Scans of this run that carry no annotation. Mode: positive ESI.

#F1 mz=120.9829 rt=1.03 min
m/z | Relative intensity
84.9599 | 999
85.0045 | 19
97.0063 | 34
102.0119 | 39
102.9710 | 490
104.0051 | 37
120.9818 | 627

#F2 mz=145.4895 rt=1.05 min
m/z | Relative intensity
97.9636 | 168
108.9682 | 185
110.0070 | 245
115.9665 | 154
118.0884 | 157
123.9402 | 207
126.0484 | 169
127.0344 | 231
127.0793 | 130
128.0181 | 123
129.0198 | 107
133.0329 | 207
133.9800 | 999
142.9879 | 340
143.9838 | 239

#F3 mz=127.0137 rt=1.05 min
m/z | Relative intensity
84.9660 | 521
89.9627 | 320
99.0044 | 999
100.9965 | 355
105.0383 | 587
115.0079 | 486
116.0026 | 289
120.9843 | 298
127.0113 | 149

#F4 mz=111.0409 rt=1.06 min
m/z | Relative intensity
74.9768 | 219
89.5068 | 228
90.5263 | 256
90.6680 | 67
91.1711 | 54
94.1038 | 259
96.0090 | 230
99.5316 | 999
100.5344 | 85

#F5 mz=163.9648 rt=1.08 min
m/z | Relative intensity
97.0191 | 153
97.9606 | 481
113.0300 | 198
124.9788 | 999
133.9811 | 405
145.0014 | 248

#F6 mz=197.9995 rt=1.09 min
m/z | Relative intensity
84.9608 | 470
102.0890 | 269
140.0444 | 666
152.9506 | 529
156.9683 | 323
174.9701 | 999
175.9728 | 294
176.9650 | 685
177.0661 | 88
184.9657 | 304
186.1236 | 573
195.0892 | 607
197.9993 | 842

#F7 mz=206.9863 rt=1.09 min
m/z | Relative intensity
125.9830 | 212
146.0637 | 311
152.9482 | 223
162.0079 | 97
170.9647 | 582
181.0421 | 376
187.1489 | 71
188.9708 | 852
189.0766 | 999
189.9688 | 212
191.0269 | 215
203.1424 | 53
206.9876 | 808

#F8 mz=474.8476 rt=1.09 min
m/z | Relative intensity
244.8479 | 447
253.9125 | 387
301.1345 | 362
302.7958 | 226
323.3954 | 455
349.8982 | 258
358.2621 | 362
389.4015 | 262
404.8522 | 362
412.8004 | 334
426.2933 | 290
428.8468 | 580
429.5165 | 604
430.8351 | 500
432.1729 | 338
446.8468 | 999
448.8641 | 238
464.8576 | 230

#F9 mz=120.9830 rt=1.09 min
m/z | Relative intensity
84.9601 | 999
102.9711 | 734
103.0755 | 40
103.8940 | 13
120.9809 | 828

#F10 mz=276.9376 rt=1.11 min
m/z | Relative intensity
174.9642 | 313
182.9320 | 402
194.9089 | 677
203.9104 | 356
212.9152 | 457
219.9268 | 343
225.1899 | 300
230.9310 | 728
239.9317 | 322
248.9460 | 529
252.9651 | 673
260.9104 | 999
261.9296 | 520
266.9521 | 859
267.9162 | 453
268.9107 | 334
269.9268 | 567
276.9397 | 749

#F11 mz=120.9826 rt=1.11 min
m/z | Relative intensity
84.9602 | 999
88.0236 | 265
102.9726 | 838
120.9831 | 864

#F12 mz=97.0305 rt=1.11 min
m/z | Relative intensity
97.0098 | 999

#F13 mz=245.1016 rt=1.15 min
m/z | Relative intensity
164.9309 | 83
185.0741 | 88
194.9033 | 17
199.9551 | 95
213.9221 | 125
223.8426 | 89
230.9255 | 104
234.0259 | 29
240.9348 | 95
245.1004 | 999

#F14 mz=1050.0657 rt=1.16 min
m/z | Relative intensity
129.0547 | 999
129.0858 | 173
462.3376 | 40
779.3135 | 115
790.7998 | 60
815.5693 | 169
854.3961 | 74
864.2899 | 225
875.8998 | 223
888.8447 | 48
889.4421 | 179
897.5807 | 139
919.4846 | 76
943.9837 | 121
962.5430 | 64
985.5635 | 70
998.5861 | 141
1005.9713 | 100

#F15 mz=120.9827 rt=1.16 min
m/z | Relative intensity
84.9608 | 999
85.0065 | 54
85.9618 | 22
86.9543 | 20
102.0097 | 18
102.9706 | 599
112.9672 | 29
120.9816 | 341

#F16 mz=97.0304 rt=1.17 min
m/z | Relative intensity
78.9966 | 999

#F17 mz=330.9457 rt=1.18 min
m/z | Relative intensity
237.9077 | 263
242.8741 | 324
253.8997 | 268
258.8979 | 634
259.8897 | 194
276.9117 | 348
277.9115 | 238
281.0197 | 186
294.8824 | 230
294.9144 | 846
295.8771 | 233
306.9165 | 322
308.9142 | 462
312.8865 | 184
312.9266 | 999
313.9239 | 215
321.8842 | 204
330.9418 | 312

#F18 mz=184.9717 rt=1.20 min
m/z | Relative intensity
96.9981 | 458
116.9697 | 124
124.9730 | 255
130.9640 | 162
133.9815 | 484
134.9742 | 196
136.9506 | 265
142.9825 | 543
143.9996 | 36
162.0103 | 608
166.0952 | 198
166.9897 | 780
167.0153 | 247
172.9632 | 322
174.9819 | 258
179.1063 | 41
179.9771 | 33
184.9756 | 999

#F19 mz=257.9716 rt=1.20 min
m/z | Relative intensity
90.0663 | 642
133.0840 | 428
187.0585 | 564
239.1492 | 999
240.1470 | 590
246.9173 | 519
248.7585 | 448
253.9625 | 227
254.9534 | 733

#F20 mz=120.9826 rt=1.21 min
m/z | Relative intensity
84.9608 | 999
84.9981 | 74
97.0040 | 71
102.9714 | 506
120.9805 | 695

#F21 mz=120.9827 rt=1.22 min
m/z | Relative intensity
84.9602 | 999
85.9627 | 56
86.0525 | 22
102.9713 | 627
103.9753 | 102
111.0437 | 91
120.9806 | 507

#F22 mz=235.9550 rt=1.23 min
m/z | Relative intensity
146.9137 | 521
151.0342 | 679
165.1095 | 540
176.1718 | 138
181.0036 | 565
189.0419 | 339
192.0272 | 327
196.9176 | 546
198.9296 | 867
200.9260 | 647
204.9223 | 641
209.0749 | 565
212.9365 | 553
216.9427 | 999
217.0748 | 452
218.9481 | 597
219.0565 | 339
219.9556 | 352

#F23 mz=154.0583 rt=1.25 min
m/z | Relative intensity
106.9970 | 120
111.0456 | 168
124.9737 | 325
124.9877 | 232
125.0045 | 348
132.0412 | 214
133.9812 | 147
135.9485 | 70
138.0572 | 110
142.9944 | 298
154.0584 | 999

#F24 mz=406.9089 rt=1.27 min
m/z | Relative intensity
101.0591 | 346
221.9330 | 467
248.8480 | 471
281.8946 | 495
318.8615 | 342
327.8104 | 580
344.8317 | 375
360.8917 | 427
361.0108 | 370
369.3891 | 459
370.2497 | 495
370.8664 | 524
370.8919 | 572
372.8945 | 451
388.8941 | 999
398.8616 | 451
402.1905 | 359
406.9063 | 350

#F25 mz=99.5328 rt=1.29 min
m/z | Relative intensity
79.0097 | 999
87.9377 | 316
87.9893 | 396
88.0250 | 900
89.0197 | 109
97.0286 | 900

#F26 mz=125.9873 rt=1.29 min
m/z | Relative intensity
84.9578 | 636
89.9587 | 566
97.0083 | 999
99.0005 | 685
106.9997 | 580

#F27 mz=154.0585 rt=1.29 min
m/z | Relative intensity
97.0130 | 185
106.9621 | 285
106.9928 | 444
107.9523 | 247
115.9992 | 38
125.0039 | 961
131.9733 | 285
133.9775 | 438
134.9693 | 200
134.9967 | 238
135.9410 | 176
142.9874 | 314
154.0567 | 999

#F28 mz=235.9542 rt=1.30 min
m/z | Relative intensity
129.0471 | 414
141.1113 | 298
163.0266 | 275
173.0468 | 235
189.0394 | 306
191.0572 | 207
193.9500 | 414
207.0526 | 275
209.0638 | 497
216.9421 | 521
217.0670 | 215
217.9380 | 211
218.0688 | 298
218.9432 | 517
219.0581 | 163
219.9270 | 227
227.0810 | 227
235.9522 | 999

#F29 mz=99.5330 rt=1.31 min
m/z | Relative intensity
88.0240 | 506
88.5245 | 435
90.5270 | 187
95.7767 | 69
97.0294 | 972
97.5343 | 230
99.5324 | 999

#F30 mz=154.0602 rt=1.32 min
m/z | Relative intensity
107.0864 | 542
110.0311 | 668
113.9637 | 491
117.9366 | 171
119.0361 | 91
124.9729 | 622
125.0089 | 999
132.0437 | 628
133.9789 | 817
142.9841 | 565
143.0164 | 314

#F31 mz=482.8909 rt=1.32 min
m/z | Relative intensity
262.9210 | 218
299.8868 | 212
305.8469 | 253
350.8779 | 218
356.8168 | 238
357.4108 | 177
376.8230 | 212
392.8289 | 279
406.9124 | 179
410.8382 | 342
428.8500 | 212
430.8456 | 161
448.8548 | 161
455.5062 | 216
464.8817 | 999
466.8202 | 212
466.9666 | 185
482.8868 | 286

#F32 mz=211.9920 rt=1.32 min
m/z | Relative intensity
98.1002 | 117
138.9910 | 151
142.9844 | 349
148.9493 | 447
162.0147 | 185
162.0419 | 253
165.0011 | 191
172.9720 | 999
188.9687 | 105
193.9698 | 46
195.1219 | 395
201.9644 | 311
211.9923 | 207

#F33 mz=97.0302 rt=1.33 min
m/z | Relative intensity
78.9974 | 999

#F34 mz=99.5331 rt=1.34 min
m/z | Relative intensity
79.0189 | 503
80.9964 | 165
88.0229 | 999
97.0271 | 771

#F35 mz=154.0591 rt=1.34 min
m/z | Relative intensity
83.0024 | 434
97.0072 | 382
106.9906 | 999
110.0293 | 565
125.0043 | 482
131.0504 | 213
132.0415 | 443
133.9799 | 929
134.9860 | 252
141.0474 | 495
142.9890 | 629
145.0325 | 365

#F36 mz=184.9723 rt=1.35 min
m/z | Relative intensity
84.9607 | 530
103.9724 | 190
114.9656 | 234
124.9763 | 371
125.9834 | 156
133.9783 | 260
138.9613 | 206
142.9837 | 248
144.0046 | 282
156.9747 | 159
162.0085 | 265
163.9620 | 516
166.9884 | 739
172.9716 | 784
173.9726 | 268
178.9830 | 307
181.9675 | 299
184.9695 | 999

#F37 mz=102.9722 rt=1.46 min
m/z | Relative intensity
81.5229 | 327
84.9624 | 999

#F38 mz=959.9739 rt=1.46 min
m/z | Relative intensity
142.9396 | 30
277.0504 | 80
465.4962 | 55
479.1604 | 16
636.6876 | 139
661.8032 | 111
791.6527 | 82
797.2998 | 131
878.8477 | 72
893.0956 | 174
957.9917 | 83
959.9671 | 999

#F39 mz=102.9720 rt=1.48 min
m/z | Relative intensity
79.0205 | 390
84.9622 | 999
88.0238 | 480
97.0280 | 416
102.9697 | 905

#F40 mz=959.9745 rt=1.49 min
m/z | Relative intensity
354.7233 | 22
490.0078 | 164
678.0164 | 82
728.7222 | 39
760.6320 | 72
768.6612 | 66
781.6721 | 81
805.5748 | 64
945.5812 | 34
957.9804 | 66
959.9668 | 999

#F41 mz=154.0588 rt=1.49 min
m/z | Relative intensity
100.9903 | 70
106.9944 | 91
111.0792 | 85
116.9323 | 95
119.0024 | 73
124.9736 | 231
125.0026 | 228
132.0458 | 43
133.0791 | 72
133.9805 | 150
136.0697 | 127
152.0408 | 108
154.0572 | 999

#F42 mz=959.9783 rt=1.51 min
m/z | Relative intensity
567.0535 | 49
678.7077 | 61
693.9530 | 96
694.3416 | 93
705.7404 | 81
709.2126 | 74
778.7029 | 90
798.6726 | 136
806.6730 | 50
819.5955 | 130
835.6605 | 73
844.6946 | 84
868.6779 | 74
900.6311 | 120
922.0269 | 96
946.6114 | 20
957.9897 | 64
959.9683 | 999

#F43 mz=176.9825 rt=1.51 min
m/z | Relative intensity
133.9793 | 336
134.9448 | 161
141.9546 | 37
143.0169 | 127
145.9713 | 186
157.9601 | 136
157.9754 | 129
158.0004 | 124
158.9762 | 187
159.9697 | 133
176.9810 | 999

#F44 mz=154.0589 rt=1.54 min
m/z | Relative intensity
106.9954 | 198
133.9774 | 95
138.9932 | 65
142.9895 | 229
149.9807 | 119
154.0559 | 999

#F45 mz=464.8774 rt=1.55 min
m/z | Relative intensity
314.8548 | 221
316.8487 | 272
325.8517 | 196
350.8776 | 305
356.8118 | 248
368.8862 | 999
370.8830 | 294
374.8236 | 241
377.8833 | 189
410.8363 | 406
417.8463 | 167
420.8239 | 156
428.8558 | 241
429.5001 | 212
446.8625 | 774
448.8794 | 234
449.8228 | 178
464.8728 | 537

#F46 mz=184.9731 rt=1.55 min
m/z | Relative intensity
84.9598 | 151
124.9719 | 160
125.0224 | 34
142.9869 | 155
143.9597 | 101
143.9949 | 282
162.0060 | 101
172.9690 | 340
173.9707 | 236
174.9954 | 58
181.9711 | 210
184.9715 | 999

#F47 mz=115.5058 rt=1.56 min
m/z | Relative intensity
98.9828 | 860
103.5279 | 981
115.5024 | 999

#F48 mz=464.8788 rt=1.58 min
m/z | Relative intensity
296.8540 | 239
314.8589 | 258
332.8627 | 238
368.8920 | 543
374.8198 | 398
380.4192 | 167
382.1640 | 153
392.8344 | 400
394.8650 | 187
400.1888 | 157
410.8426 | 354
416.8442 | 217
425.4243 | 160
428.8629 | 346
431.8503 | 181
446.8562 | 370
448.8682 | 178
464.8794 | 999

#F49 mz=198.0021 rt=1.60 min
m/z | Relative intensity
138.9605 | 299
142.0487 | 283
163.1178 | 80
170.9680 | 454
174.9747 | 290
174.9928 | 362
175.9594 | 394
176.9834 | 350
178.9568 | 326
179.9875 | 283
180.9398 | 243
192.9825 | 302
193.9913 | 318
198.0014 | 999

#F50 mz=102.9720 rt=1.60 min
m/z | Relative intensity
84.9614 | 999
88.0232 | 293
89.5480 | 118
90.5228 | 82
102.9743 | 198

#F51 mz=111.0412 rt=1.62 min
m/z | Relative intensity
79.0167 | 463
87.0050 | 498
88.0235 | 979
91.0284 | 346
97.0289 | 999
98.0295 | 431
99.0073 | 138
101.8748 | 97
108.0164 | 105

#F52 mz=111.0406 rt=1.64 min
m/z | Relative intensity
79.0228 | 512
88.0238 | 999
97.0279 | 536
100.0327 | 339
106.0330 | 173

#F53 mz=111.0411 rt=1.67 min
m/z | Relative intensity
88.0828 | 261
92.9899 | 695
97.0296 | 878
100.0366 | 999

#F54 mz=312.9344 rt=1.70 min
m/z | Relative intensity
149.0463 | 365
167.0672 | 569
196.9139 | 573
216.9079 | 356
219.0827 | 587
258.9084 | 763
259.8931 | 726
260.9031 | 356
261.1356 | 333
270.9292 | 560
271.9183 | 592
276.8986 | 611
277.9021 | 384
278.9077 | 865
286.9022 | 338
290.8916 | 500
294.0107 | 342
294.9124 | 999

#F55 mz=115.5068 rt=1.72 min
m/z | Relative intensity
103.0336 | 999
104.0200 | 364

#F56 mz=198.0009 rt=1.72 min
m/z | Relative intensity
142.9587 | 362
156.9707 | 416
160.9622 | 307
174.9748 | 999
176.9684 | 506
192.9845 | 624
194.9941 | 185
195.9080 | 425
198.0005 | 362

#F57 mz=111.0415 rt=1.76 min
m/z | Relative intensity
79.0169 | 350
87.0022 | 485
88.0247 | 981
97.0285 | 999

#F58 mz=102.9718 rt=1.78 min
m/z | Relative intensity
79.0177 | 833
84.9625 | 999
84.9912 | 302
85.9828 | 537
88.0253 | 684
102.9692 | 598

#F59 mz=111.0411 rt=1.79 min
m/z | Relative intensity
88.0235 | 999
91.0230 | 336
96.0084 | 444
97.0292 | 918
99.8510 | 89
100.0333 | 436
100.9232 | 177
102.0820 | 54

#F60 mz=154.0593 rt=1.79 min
m/z | Relative intensity
97.9596 | 75
98.9833 | 74
99.0583 | 105
106.9616 | 131
106.9896 | 58
110.0353 | 378
115.9682 | 238
124.9742 | 87
125.0037 | 172
131.0007 | 91
132.0425 | 163
132.0903 | 108
134.9816 | 97
135.0280 | 29
141.0459 | 80
142.9850 | 140
154.0577 | 999

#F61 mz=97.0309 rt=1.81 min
m/z | Relative intensity
78.9961 | 656
79.0099 | 999
97.0282 | 960

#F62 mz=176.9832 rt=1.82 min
m/z | Relative intensity
132.0423 | 424
141.9613 | 250
153.9698 | 322
155.9816 | 180
157.9627 | 183
158.9648 | 419
173.9950 | 408
174.9823 | 207
176.9825 | 999

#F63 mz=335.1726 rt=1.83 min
m/z | Relative intensity
143.0832 | 768
197.0152 | 792
243.9069 | 281
261.0636 | 586
271.0778 | 726
272.9977 | 553
274.8892 | 479
276.9119 | 404
290.9148 | 685
294.9145 | 924
300.8606 | 710
309.9225 | 396
314.8704 | 372
315.1792 | 999
318.9189 | 611
326.9506 | 586
327.3232 | 322
333.2089 | 446

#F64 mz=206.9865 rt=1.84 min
m/z | Relative intensity
152.9551 | 253
170.9622 | 999
175.9700 | 329
190.8092 | 63
197.0417 | 332

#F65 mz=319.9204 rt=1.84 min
m/z | Relative intensity
200.8919 | 220
207.0584 | 175
212.9203 | 295
224.9428 | 270
231.1440 | 231
232.9360 | 999
233.0765 | 217
234.8941 | 152
241.9368 | 242
246.8629 | 172
251.9064 | 250
258.9214 | 371
268.9331 | 279
272.8887 | 318
278.9334 | 318
287.9250 | 189
290.9425 | 222
299.8964 | 768

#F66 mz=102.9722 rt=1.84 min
m/z | Relative intensity
79.0188 | 168
84.9598 | 999
85.9645 | 192
88.0229 | 219
97.0260 | 250
102.9719 | 804

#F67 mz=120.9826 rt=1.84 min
m/z | Relative intensity
78.9978 | 63
84.9605 | 999
84.9850 | 98
85.9620 | 49
88.0229 | 372
90.8901 | 35
97.0058 | 60
102.9706 | 509
103.0070 | 73
120.9802 | 571

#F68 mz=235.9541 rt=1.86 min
m/z | Relative intensity
163.0284 | 523
188.9804 | 494
198.9347 | 928
198.9619 | 999
199.9294 | 375
213.8508 | 220
214.2482 | 250
217.0075 | 577
219.0526 | 220
225.0743 | 517

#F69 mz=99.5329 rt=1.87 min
m/z | Relative intensity
79.0207 | 259
88.0221 | 555
97.0301 | 999

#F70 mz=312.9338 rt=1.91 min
m/z | Relative intensity
145.0851 | 125
145.1008 | 117
159.9063 | 144
177.1157 | 145
233.0204 | 104
234.8973 | 183
235.9642 | 135
247.8665 | 186
248.9012 | 105
251.1535 | 117
258.8944 | 150
266.9065 | 98
276.9149 | 92
280.9328 | 105
294.9176 | 999
295.9209 | 229
297.1761 | 141
312.9317 | 990

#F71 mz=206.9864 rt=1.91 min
m/z | Relative intensity
125.9744 | 531
134.9411 | 500
144.0024 | 473
162.0051 | 345
166.9583 | 420
170.9660 | 531
184.9681 | 898
188.9723 | 999
191.0088 | 266
201.9962 | 584

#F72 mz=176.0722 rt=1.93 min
m/z | Relative intensity
84.9600 | 11
87.0711 | 36
106.9921 | 31
132.0453 | 71
138.9625 | 97
140.9630 | 49
144.9839 | 53
154.0594 | 243
156.9806 | 73
158.0020 | 70
158.9709 | 96
159.9685 | 50
176.0700 | 999

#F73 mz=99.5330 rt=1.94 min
m/z | Relative intensity
79.0173 | 236
88.0255 | 999
97.0285 | 752

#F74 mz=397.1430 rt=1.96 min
m/z | Relative intensity
175.0281 | 36
203.9069 | 32
205.9207 | 31
213.0688 | 31
219.0579 | 75
263.0775 | 121
275.8444 | 41
277.0937 | 37
289.0872 | 30
290.8936 | 46
293.8655 | 34
307.1130 | 180
334.3763 | 44
348.8619 | 30
351.1328 | 999
351.8557 | 31
352.1347 | 166
353.1352 | 69

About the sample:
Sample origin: Homo sapiens
MS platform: maXis
Method: C18 reverse phase, ESI positive, maXis
Extract: ethanol-water 1:1
Material: facial skin swab
Clinical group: healthy
Project: Shiseido skin samples
